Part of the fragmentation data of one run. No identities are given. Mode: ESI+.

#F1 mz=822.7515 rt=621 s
211.205 | 3; 239.237 | 5; 265.253 | 4; 313.273 | 3; 521.453 | 3; 523.467 | 87; 547.729 | 3; 549.482 | 100; 551.020 | 2; 551.499 | 51; 563.498 | 2; 577.513 | 83; 805.722 | 7; 820.108 | 5; 822.744 | 47

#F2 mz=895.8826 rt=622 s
339.291 | 6; 551.492 | 11; 573.472 | 6; 573.509 | 6; 575.488 | 6; 575.520 | 6; 576.524 | 6; 577.522 | 32; 578.520 | 66; 579.513 | 8; 579.537 | 23; 580.533 | 25; 587.503 | 78; 589.515 | 100; 590.827 | 7; 591.513 | 9; 591.539 | 9; 592.826 | 9; 593.834 | 17; 594.833 | 17; 596.866 | 8; 597.474 | 12; 598.577 | 12; 598.599 | 10; 599.499 | 66; 600.602 | 7; 601.517 | 75; 603.526 | 7; 607.550 | 6; 615.516 | 7; 827.741 | 7; 830.657 | 14; 869.753 | 12; 878.711 | 12; 886.786 | 18; 893.003 | 7

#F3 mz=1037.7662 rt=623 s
116.969 | 5; 195.036 | 85; 843.669 | 3; 848.730 | 2; 849.778 | 2; 853.727 | 4; 854.716 | 6; 875.818 | 2; 879.735 | 23; 903.715 | 3; 903.750 | 2; 955.766 | 5; 1037.758 | 100

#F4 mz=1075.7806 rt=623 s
116.969 | 5; 195.036 | 100; 880.754 | 3; 881.746 | 15; 1075.782 | 94

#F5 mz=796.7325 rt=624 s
184.072 | 2; 369.357 | 3; 495.436 | 4; 523.467 | 73; 537.486 | 7; 551.499 | 38; 579.527 | 3; 796.730 | 100

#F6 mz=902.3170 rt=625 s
263.237 | 4; 265.252 | 6; 339.289 | 4; 575.495 | 15; 577.510 | 16; 578.528 | 3; 579.094 | 2; 579.527 | 6; 580.528 | 5; 597.864 | 4; 601.512 | 71; 602.519 | 100; 603.524 | 75; 604.535 | 49; 605.539 | 16; 613.891 | 3; 627.523 | 3; 857.758 | 3; 874.781 | 2; 884.770 | 8; 885.773 | 9; 902.326 | 8

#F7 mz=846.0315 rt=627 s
121.116 | 6; 184.088 | 7; 252.271 | 26; 544.831 | 13; 546.542 | 60; 546.566 | 95; 547.466 | 32; 547.490 | 24; 548.485 | 6; 548.545 | 6; 548.571 | 25; 549.470 | 19; 549.489 | 19; 572.557 | 52; 573.486 | 100; 575.505 | 32; 577.508 | 26; 600.509 | 53; 787.615 | 23; 828.700 | 23; 828.741 | 58; 828.799 | 43; 828.844 | 70

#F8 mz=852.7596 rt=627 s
549.473 | 4; 550.492 | 14; 551.495 | 35; 552.499 | 40; 553.503 | 47; 554.509 | 42; 555.517 | 24; 575.498 | 3; 576.504 | 19; 576.547 | 2; 577.509 | 66; 578.509 | 100; 579.517 | 78; 580.526 | 19; 580.565 | 3; 581.530 | 13; 604.546 | 3; 605.536 | 7; 606.539 | 9; 607.549 | 8; 817.657 | 6; 835.740 | 5; 835.768 | 4; 850.037 | 3

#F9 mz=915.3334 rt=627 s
59.064 | 3; 609.862 | 8; 610.870 | 69; 611.877 | 74; 612.883 | 48; 613.888 | 19; 614.893 | 3; 915.326 | 100

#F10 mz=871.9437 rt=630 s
250.254 | 13; 252.272 | 16; 261.208 | 8; 313.275 | 10; 545.521 | 5; 549.479 | 13; 551.497 | 11; 572.574 | 100; 573.495 | 22; 573.532 | 20; 574.491 | 36; 574.514 | 6; 574.593 | 53; 574.634 | 11; 575.494 | 43; 576.483 | 15; 576.514 | 6; 576.544 | 11; 577.493 | 8; 592.620 | 8; 597.492 | 14; 598.486 | 23; 598.581 | 6; 599.500 | 20; 599.541 | 6; 600.490 | 32; 600.527 | 15; 600.600 | 24; 601.509 | 22; 601.552 | 12; 813.634 | 9; 854.711 | 38; 854.763 | 21; 854.830 | 61; 855.717 | 9; 868.890 | 7

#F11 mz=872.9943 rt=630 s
263.234 | 3; 573.485 | 29; 575.501 | 100; 577.519 | 14; 599.500 | 65; 601.516 | 25; 855.739 | 30

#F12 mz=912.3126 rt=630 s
263.237 | 1; 264.270 | 2; 265.254 | 1; 287.241 | 1; 339.287 | 1; 577.515 | 2; 589.511 | 1; 591.530 | 8; 599.497 | 4; 601.511 | 5; 603.122 | 1; 603.525 | 5; 605.536 | 1; 606.844 | 2; 607.852 | 27; 608.859 | 31; 609.863 | 28; 610.867 | 22; 611.879 | 15; 612.876 | 11; 613.516 | 3; 613.885 | 3; 614.616 | 2; 615.517 | 1; 615.540 | 1; 625.517 | 3; 627.526 | 2; 883.763 | 1; 894.856 | 12; 895.772 | 2; 900.790 | 1; 912.310 | 100

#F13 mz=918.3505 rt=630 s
611.910 | 4; 612.882 | 27; 613.887 | 100; 614.896 | 28; 615.894 | 2; 915.401 | 3; 918.344 | 73

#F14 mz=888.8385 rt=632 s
263.238 | 5; 265.253 | 5; 327.289 | 3; 339.289 | 5; 563.500 | 3; 575.500 | 15; 577.516 | 4; 587.497 | 4; 587.631 | 2; 589.514 | 100; 591.529 | 71; 601.514 | 77; 603.529 | 65; 615.532 | 18; 617.547 | 5; 629.547 | 3; 853.757 | 5; 871.771 | 29; 885.948 | 6

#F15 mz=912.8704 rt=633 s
203.180 | 5; 262.254 | 3; 264.269 | 15; 269.228 | 5; 287.239 | 8; 327.291 | 5; 339.289 | 5; 565.517 | 3; 589.520 | 5; 591.534 | 86; 599.501 | 9; 601.514 | 6; 603.534 | 4; 608.858 | 6; 609.861 | 5; 610.870 | 5; 611.506 | 5; 611.878 | 2; 612.609 | 4; 612.881 | 2; 613.514 | 27; 614.619 | 20; 615.529 | 15; 625.512 | 28; 627.532 | 5; 628.601 | 4; 630.614 | 17; 632.631 | 8; 639.536 | 5; 894.860 | 100; 895.767 | 26; 905.747 | 6; 909.861 | 3

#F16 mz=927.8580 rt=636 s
203.180 | 4; 265.253 | 3; 271.242 | 3; 287.237 | 3; 289.252 | 5; 297.257 | 4; 298.261 | 2; 313.272 | 4; 315.269 | 10; 316.272 | 6; 339.290 | 11; 340.292 | 6; 577.516 | 44; 578.520 | 66; 579.533 | 3; 580.532 | 5; 600.504 | 3; 601.516 | 4; 602.519 | 8; 603.531 | 41; 604.535 | 71; 605.547 | 14; 606.549 | 27; 625.514 | 11; 626.517 | 23; 627.531 | 50; 628.535 | 100; 629.545 | 9; 630.548 | 18; 632.568 | 3; 653.546 | 31; 654.550 | 71; 892.775 | 11; 909.870 | 12; 910.789 | 96; 924.839 | 7

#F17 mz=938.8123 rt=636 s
269.228 | 1; 287.233 | 1; 295.243 | 1; 313.253 | 1; 339.291 | 1; 355.323 | 1; 577.515 | 3; 578.518 | 1; 591.530 | 12; 593.539 | 1; 603.552 | 1; 605.541 | 1; 606.549 | 1; 617.541 | 8; 623.496 | 1; 625.517 | 3; 627.537 | 1; 628.536 | 1; 630.546 | 1; 634.629 | 1; 639.527 | 4; 641.546 | 2; 643.557 | 1; 651.521 | 3; 653.558 | 1; 665.535 | 1; 855.731 | 1; 856.741 | 17; 903.787 | 1; 920.864 | 3; 920.901 | 1; 921.763 | 3; 921.801 | 3; 938.808 | 100

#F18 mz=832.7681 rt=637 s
161.137 | 8; 175.157 | 3; 184.073 | 7; 239.238 | 3; 343.194 | 20; 344.195 | 20; 355.067 | 6; 369.362 | 20; 370.350 | 6; 404.211 | 3; 493.492 | 5; 533.492 | 19; 535.506 | 37; 537.523 | 39; 551.503 | 67; 559.474 | 5; 559.499 | 27; 559.514 | 20; 559.539 | 10; 561.523 | 49; 561.549 | 8; 563.546 | 5; 573.482 | 14; 575.488 | 15; 575.508 | 10; 579.545 | 3; 587.534 | 15; 603.529 | 4; 771.551 | 8; 772.538 | 26; 772.570 | 59; 773.568 | 20; 815.730 | 12; 815.760 | 7; 815.841 | 3; 832.762 | 100

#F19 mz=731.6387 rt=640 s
58.887 | 1; 59.064 | 29; 133.083 | 1; 133.095 | 1; 171.100 | 1; 177.117 | 1; 184.074 | 11; 409.386 | 1; 410.376 | 2; 671.549 | 2; 695.580 | 2; 731.636 | 100

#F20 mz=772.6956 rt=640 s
55.058 | 2; 83.087 | 2; 100.113 | 35; 184.071 | 7; 343.192 | 13; 344.198 | 10; 344.217 | 3; 370.352 | 5; 518.956 | 2; 772.689 | 100

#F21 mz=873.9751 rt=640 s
135.118 | 2; 252.270 | 4; 263.241 | 4; 314.261 | 4; 551.502 | 2; 573.484 | 6; 574.484 | 23; 574.507 | 6; 574.590 | 35; 575.502 | 52; 576.504 | 100; 576.586 | 2; 576.605 | 6; 577.494 | 3; 577.516 | 10; 578.508 | 7; 578.554 | 4; 599.494 | 14; 599.518 | 9; 600.501 | 63; 600.611 | 6; 601.517 | 14; 601.550 | 4; 602.516 | 28; 602.580 | 3; 603.517 | 4; 838.715 | 2; 856.742 | 38; 856.805 | 9; 856.848 | 21; 857.736 | 4

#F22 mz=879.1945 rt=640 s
265.252 | 3; 266.255 | 2; 576.503 | 5; 577.515 | 39; 578.518 | 96; 579.521 | 100; 580.528 | 10; 581.536 | 4; 603.531 | 18; 604.534 | 63; 605.538 | 77; 606.542 | 6; 861.774 | 7

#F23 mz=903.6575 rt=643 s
263.236 | 2; 265.252 | 4; 339.289 | 3; 576.501 | 3; 577.515 | 3; 578.519 | 5; 601.516 | 33; 602.519 | 52; 603.530 | 78; 604.533 | 100; 605.548 | 29; 606.549 | 46; 629.545 | 4; 630.551 | 9; 868.776 | 3; 886.789 | 22; 900.909 | 6

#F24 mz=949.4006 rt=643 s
601.500 | 1; 601.522 | 2; 602.516 | 4; 603.532 | 6; 604.535 | 8; 605.551 | 3; 606.550 | 6; 611.875 | 1; 612.884 | 16; 613.887 | 10; 643.931 | 1; 643.959 | 1; 644.937 | 35; 645.945 | 19; 949.392 | 100

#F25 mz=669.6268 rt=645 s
135.118 | 2; 147.117 | 3; 148.120 | 2; 161.133 | 3; 162.135 | 3; 244.215 | 2; 369.351 | 26; 370.355 | 83; 371.359 | 100; 372.361 | 49; 669.624 | 45

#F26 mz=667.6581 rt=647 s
135.118 | 3; 147.118 | 5; 149.133 | 2; 161.133 | 5; 162.137 | 2; 175.149 | 3; 189.164 | 2; 203.180 | 2; 215.180 | 2; 233.227 | 2; 243.212 | 4; 244.215 | 3; 257.227 | 2; 259.242 | 2; 287.274 | 2; 288.277 | 2; 369.175 | 2; 369.351 | 82; 370.355 | 100

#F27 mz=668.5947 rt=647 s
135.117 | 2; 147.117 | 3; 148.120 | 2; 161.133 | 3; 162.136 | 3; 244.214 | 2; 369.352 | 43; 370.355 | 100; 371.359 | 74

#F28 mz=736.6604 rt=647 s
70.068 | 1; 88.077 | 40; 179.005 | 3; 195.036 | 1; 333.160 | 1; 369.341 | 2; 370.355 | 3; 371.357 | 2; 431.280 | 2; 683.562 | 3; 701.569 | 9; 701.601 | 2; 718.742 | 1; 719.563 | 1; 736.654 | 100

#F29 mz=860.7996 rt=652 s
559.505 | 1; 561.522 | 43; 563.533 | 68; 565.554 | 7; 573.482 | 2; 575.500 | 8; 577.521 | 3; 579.528 | 3; 587.535 | 44; 589.551 | 11; 601.512 | 13; 603.531 | 5; 843.773 | 18; 843.838 | 2; 860.793 | 100

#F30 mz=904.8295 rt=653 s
247.243 | 2; 265.253 | 8; 267.268 | 3; 339.290 | 4; 341.305 | 4; 575.502 | 4; 577.515 | 32; 601.604 | 3; 603.528 | 83; 604.559 | 3; 605.141 | 4; 605.543 | 100; 606.584 | 6; 606.951 | 6; 607.158 | 9; 607.353 | 4; 607.554 | 17; 631.562 | 35; 869.790 | 2; 887.801 | 20; 901.927 | 7; 904.822 | 64

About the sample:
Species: Homo sapiens
Study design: Plasma from patients with treatment-resistant depression undergoing electroconvulsive therapy was profiled by untargeted LC-MS. Samples were taken before the first ECT treatment and about 3 weeks later, before the tenth treatment, to look for biomarkers of treatment response.
Method: QTOF positive mode
Clinical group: treatment-resistant depression
Material: blood plasma
Time: baseline before first ECT
Treatment: electroconvulsive therapy
Title: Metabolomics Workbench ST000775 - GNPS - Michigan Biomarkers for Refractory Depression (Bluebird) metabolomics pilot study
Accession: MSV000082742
